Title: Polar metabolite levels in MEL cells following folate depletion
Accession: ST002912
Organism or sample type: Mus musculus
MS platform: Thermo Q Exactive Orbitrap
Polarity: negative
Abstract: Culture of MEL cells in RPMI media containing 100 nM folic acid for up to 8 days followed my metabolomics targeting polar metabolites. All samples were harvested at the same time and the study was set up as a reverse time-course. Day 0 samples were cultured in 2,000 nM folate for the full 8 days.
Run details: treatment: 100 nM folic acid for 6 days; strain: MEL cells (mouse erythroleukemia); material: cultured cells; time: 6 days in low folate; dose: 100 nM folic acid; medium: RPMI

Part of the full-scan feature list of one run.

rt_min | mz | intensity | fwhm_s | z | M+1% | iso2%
7.97 | 215.020 | 4.0e4 | 9 | - | - | -
7.97 | 155.072 | 3.5e4 | 30 | - | - | -
7.97 | 227.079 | 3.3e4 | 14 | - | - | -
7.97 | 503.197 | 3.2e4 | 42 | - | - | -
7.97 | 293.035 | 3.1e4 | 9 | - | - | -
7.97 | 139.976 | 2.4e4 | 16 | - | - | -
8.01 | 425.059 | 2.8e5 | 16 | 1 | 13 | -
8.01 | 94.993 | 1.1e5 | 81 | - | - | -
8.01 | 127.040 | 1.1e5 | 16 | - | - | -
8.01 | 212.018 | 1.1e5 | 83 | - | - | -
8.01 | 162.041 | 8.6e4 | 71 | - | - | -
8.01 | 399.101 | 8.4e4 | 21 | - | - | -
8.01 | 207.035 | 7.8e4 | 60 | - | - | -
8.01 | 364.120 | 6.1e4 | 12 | - | - | -
8.01 | 166.997 | 5.2e4 | 30 | - | - | -
8.01 | 167.058 | 5.0e4 | 74 | - | - | -
8.01 | 175.062 | 4.5e4 | 51 | - | - | -
8.01 | 194.906 | 4.1e4 | 39 | - | - | -
8.01 | 386.036 | 3.9e4 | 9 | - | - | -
8.01 | 129.068 | 3.8e4 | 46 | - | - | -
8.01 | 485.205 | 3.6e4 | 28 | - | - | -
8.01 | 245.115 | 3.0e4 | 23 | - | - | -
8.05 | 383.116 | 1.3e5 | 16 | - | - | -
8.05 | 129.025 | 8.8e4 | 21 | - | - | -
8.05 | 87.020 | 8.6e4 | 19 | - | - | -
8.05 | 378.136 | 7.1e4 | 14 | - | - | -
8.05 | 113.025 | 4.9e4 | 37 | - | - | -
8.05 | 134.048 | 4.9e4 | 19 | - | - | -
8.05 | 93.035 | 3.9e4 | 21 | - | - | -
8.05 | 207.015 | 3.5e4 | 9 | - | - | -
8.05 | 147.067 | 3.4e4 | 35 | - | - | -
8.05 | 253.094 | 3.3e4 | 14 | - | - | -
8.05 | 281.151 | 2.5e4 | 19 | - | - | -
8.09 | 264.055 | 1.9e5 | 16 | - | - | -
8.09 | 262.094 | 1.2e5 | 14 | - | - | -
8.09 | 125.900 | 1.0e5 | 12 | - | - | -
8.09 | 250.094 | 9.6e4 | 14 | - | - | -
8.09 | 87.045 | 6.3e4 | 85 | - | - | -
8.09 | 250.948 | 4.9e4 | 39 | - | - | -
8.09 | 219.035 | 4.1e4 | 21 | - | - | -
8.09 | 144.067 | 3.3e4 | 21 | - | - | -
8.13 | 111.020 | 3.5e5 | 9 | - | - | -
8.13 | 130.051 | 1.2e5 | 25 | - | - | -
8.13 | 144.007 | 8.7e4 | 60 | - | - | -
8.13 | 191.030 | 8.1e4 | 16 | - | - | -
8.13 | 149.034 | 7.7e4 | 71 | - | - | -
8.13 | 235.122 | 5.3e4 | 21 | - | - | -
8.13 | 309.173 | 5.2e4 | 39 | - | - | -
8.13 | 126.020 | 4.3e4 | 21 | - | - | -
8.13 | 196.075 | 3.7e4 | 9 | - | - | -
8.13 | 191.108 | 3.6e4 | 16 | - | - | -
8.13 | 235.171 | 3.5e4 | 16 | - | - | -
8.13 | 99.020 | 3.4e4 | 14 | - | - | -
8.13 | 277.145 | 3.4e4 | 16 | - | - | -
8.13 | 234.043 | 3.1e4 | 12 | - | - | -
8.13 | 102.028 | 3.0e4 | 16 | - | - | -
8.13 | 127.077 | 2.7e4 | 12 | - | - | -
8.17 | 95.980 | 4.0e5 | 55 | - | - | -
8.17 | 385.053 | 1.5e5 | 71 | - | - | -
8.17 | 154.948 | 9.7e4 | 46 | - | - | -
8.17 | 171.078 | 9.4e4 | 16 | - | - | -
8.17 | 131.018 | 5.6e4 | 42 | - | - | -
8.17 | 343.030 | 4.8e4 | 23 | - | - | -
8.17 | 151.997 | 3.9e4 | 19 | - | - | -
8.17 | 129.059 | 2.7e4 | 12 | - | - | -
8.17 | 95.012 | 2.4e4 | 21 | - | - | -
8.21 | 164.039 | 1.8e5 | 14 | - | - | -
8.21 | 156.944 | 1.1e5 | 37 | - | - | -
8.21 | 168.082 | 5.4e4 | 71 | - | - | -
8.21 | 140.979 | 4.6e4 | 60 | - | - | -
8.21 | 74.994 | 2.9e4 | 23 | - | - | -
8.21 | 133.087 | 2.9e4 | 9 | - | - | -
8.21 | 150.002 | 2.6e4 | 9 | - | - | -
8.21 | 136.863 | 2.4e4 | 12 | - | - | -
8.24 | 321.047 | 3.3e5 | 71 | 1 | 20 | -
8.24 | 243.063 | 8.7e4 | 14 | - | - | -
8.24 | 173.082 | 7.0e4 | 21 | - | - | -
8.24 | 143.035 | 6.4e4 | 25 | - | - | -
8.24 | 94.978 | 6.0e4 | 14 | - | - | -
8.24 | 309.035 | 4.8e4 | 12 | - | - | -
8.24 | 112.936 | 4.8e4 | 14 | - | - | -
8.24 | 174.955 | 4.0e4 | 19 | - | - | -
8.24 | 192.973 | 4.0e4 | 14 | - | - | -
8.24 | 93.035 | 2.7e4 | 9 | - | - | -
8.28 | 152.981 | 2.9e5 | 39 | - | - | -
8.28 | 116.960 | 2.9e5 | 39 | - | - | -
8.28 | 164.057 | 5.4e4 | 21 | - | - | -
8.28 | 389.054 | 5.0e4 | 14 | - | - | -
8.28 | 371.976 | 5.0e4 | 9 | - | - | -
8.28 | 243.028 | 4.8e4 | 12 | - | - | -
8.28 | 369.009 | 4.6e4 | 35 | - | - | -
8.28 | 94.978 | 4.3e4 | 12 | - | - | -
8.28 | 113.000 | 4.1e4 | 51 | - | - | -
8.28 | 132.031 | 4.0e4 | 21 | - | - | -
8.28 | 201.052 | 4.0e4 | 14 | - | - | -
8.28 | 120.973 | 3.9e4 | 25 | - | - | -
8.28 | 231.013 | 2.6e4 | 14 | - | - | -
8.32 | 277.105 | 3.4e5 | 16 | - | - | -
8.32 | 96.978 | 3.0e5 | 16 | - | - | -
8.32 | 172.971 | 8.5e4 | 74 | - | - | -
8.32 | 387.020 | 8.4e4 | 35 | - | - | -
8.32 | 398.059 | 8.1e4 | 69 | - | - | -
8.32 | 378.099 | 7.7e4 | 12 | - | - | -
8.32 | 96.985 | 7.2e4 | 67 | - | - | -
8.32 | 134.046 | 6.5e4 | 19 | - | - | -
8.32 | 258.922 | 5.7e4 | 67 | - | - | -
8.32 | 138.942 | 5.5e4 | 62 | - | - | -
8.32 | 249.150 | 4.7e4 | 12 | - | - | -
8.32 | 250.987 | 4.5e4 | 44 | - | - | -
8.32 | 162.013 | 3.9e4 | 25 | - | - | -
8.32 | 201.077 | 3.8e4 | 16 | - | - | -
8.36 | 218.031 | 4.3e5 | 65 | - | - | -
8.36 | 133.015 | 3.0e5 | 32 | - | - | -
8.36 | 305.046 | 2.9e5 | 23 | - | - | -
8.36 | 172.002 | 2.4e5 | 23 | - | - | -
8.36 | 257.042 | 1.5e5 | 14 | - | - | -
8.36 | 170.994 | 1.4e5 | 25 | - | - | -
8.36 | 337.042 | 1.1e5 | 23 | - | - | -
8.36 | 380.049 | 1.0e5 | 37 | - | - | -
8.36 | 204.999 | 1.0e5 | 25 | - | - | -
8.36 | 325.042 | 9.7e4 | 23 | - | - | -
8.36 | 363.022 | 8.9e4 | 16 | - | - | -
8.36 | 190.008 | 7.8e4 | 58 | - | - | -
8.36 | 204.016 | 7.7e4 | 23 | - | - | -
8.36 | 449.070 | 7.6e4 | 9 | - | - | -
8.36 | 419.070 | 5.5e4 | 46 | - | - | -
8.36 | 373.023 | 5.3e4 | 19 | - | - | -
8.36 | 257.968 | 5.0e4 | 62 | - | - | -
8.36 | 118.023 | 4.9e4 | 64 | - | - | -
8.36 | 274.020 | 4.5e4 | 21 | - | - | -
8.36 | 197.023 | 4.4e4 | 9 | - | - | -
8.36 | 258.026 | 3.2e4 | 14 | - | - | -
8.40 | 355.053 | 4.3e5 | 21 | 1 | 12 | -
8.40 | 76.970 | 4.1e5 | 21 | - | - | -
8.40 | 90.972 | 3.6e5 | 78 | - | - | -
8.40 | 267.026 | 2.7e5 | 9 | - | - | -
8.40 | 195.052 | 1.7e5 | 16 | - | - | -
8.40 | 401.014 | 1.6e5 | 9 | - | - | -
8.40 | 379.017 | 1.6e5 | 46 | - | - | -
8.40 | 437.072 | 1.5e5 | 12 | - | - | -
8.40 | 313.005 | 1.3e5 | 78 | - | - | -
8.40 | 125.900 | 1.1e5 | 14 | - | - | -
8.40 | 245.115 | 8.9e4 | 19 | - | - | -
8.40 | 399.043 | 8.1e4 | 23 | - | - | -
8.40 | 244.999 | 7.2e4 | 12 | - | - | -
8.40 | 94.984 | 5.9e4 | 7 | - | - | -
8.40 | 664.121 | 5.8e4 | 12 | - | - | -
8.40 | 164.981 | 5.1e4 | 19 | - | - | -
8.40 | 86.033 | 5.0e4 | 42 | - | - | -
8.40 | 202.073 | 4.8e4 | 14 | - | - | -
8.40 | 127.015 | 4.0e4 | 23 | - | - | -
8.44 | 116.983 | 2.0e5 | 58 | - | - | -
8.44 | 363.039 | 1.7e5 | 16 | - | - | -
8.44 | 157.012 | 1.7e5 | 9 | - | - | -
8.44 | 128.983 | 1.6e5 | 25 | - | - | -
8.44 | 181.072 | 1.5e5 | 14 | - | - | -
8.44 | 232.984 | 1.3e5 | 12 | - | - | -
8.44 | 572.083 | 9.6e4 | 12 | - | - | -
8.44 | 406.045 | 8.1e4 | 62 | - | - | -
8.44 | 216.033 | 6.5e4 | 60 | - | - | -
8.44 | 362.043 | 6.4e4 | 12 | - | - | -
8.44 | 145.062 | 5.7e4 | 16 | - | - | -
8.44 | 174.078 | 5.4e4 | 9 | - | - | -
8.44 | 128.980 | 3.1e4 | 25 | - | - | -
8.47 | 334.047 | 4.9e5 | 14 | - | - | -
8.47 | 365.055 | 4.9e5 | 12 | - | - | -
8.47 | 353.055 | 4.2e5 | 14 | - | - | -
8.47 | 307.049 | 4.1e5 | 12 | - | - | -
8.47 | 308.068 | 3.0e5 | 9 | - | - | -
8.47 | 350.055 | 2.0e5 | 12 | - | - | -
8.47 | 135.035 | 1.9e5 | 9 | - | - | -
8.47 | 352.058 | 1.2e5 | 9 | - | - | -
8.47 | 337.059 | 1.2e5 | 9 | - | - | -
8.47 | 306.052 | 8.2e4 | 9 | - | - | -
8.47 | 84.046 | 6.8e4 | 12 | - | - | -
8.47 | 127.976 | 4.8e4 | 16 | - | - | -
8.51 | 309.047 | 3.0e5 | 9 | - | - | -
8.51 | 166.976 | 1.8e5 | 11 | - | - | -
8.51 | 136.892 | 1.7e5 | 11 | - | - | -
8.51 | 352.070 | 1.6e5 | 9 | - | - | -
8.51 | 326.074 | 1.3e5 | 9 | - | - | -
8.51 | 162.024 | 1.1e5 | 12 | - | - | -
8.51 | 303.003 | 1.0e5 | 9 | - | - | -
8.51 | 210.991 | 8.4e4 | 7 | - | - | -
8.55 | 199.002 | 4.6e5 | 16 | - | - | -
8.55 | 200.021 | 4.2e5 | 28 | - | - | -
8.55 | 134.895 | 4.0e5 | 21 | - | - | -
8.55 | 195.811 | 3.8e5 | 14 | - | - | -
8.55 | 199.806 | 2.8e5 | 11 | - | - | -
8.55 | 334.060 | 2.0e5 | 14 | - | - | -
8.55 | 444.083 | 1.7e5 | 14 | - | - | -
8.55 | 108.938 | 1.5e5 | 9 | - | - | -
8.55 | 167.837 | 1.3e5 | 9 | - | - | -
8.55 | 201.803 | 7.2e4 | 9 | - | - | -
8.59 | 239.004 | 2.4e5 | 18 | - | - | -
8.59 | 74.962 | 1.3e5 | 14 | - | - | -
8.59 | 169.835 | 1.3e5 | 9 | - | - | -
8.59 | 156.968 | 1.0e5 | 16 | - | - | -
8.59 | 154.999 | 9.3e4 | 25 | - | - | -
8.59 | 160.026 | 7.8e4 | 11 | - | - | -
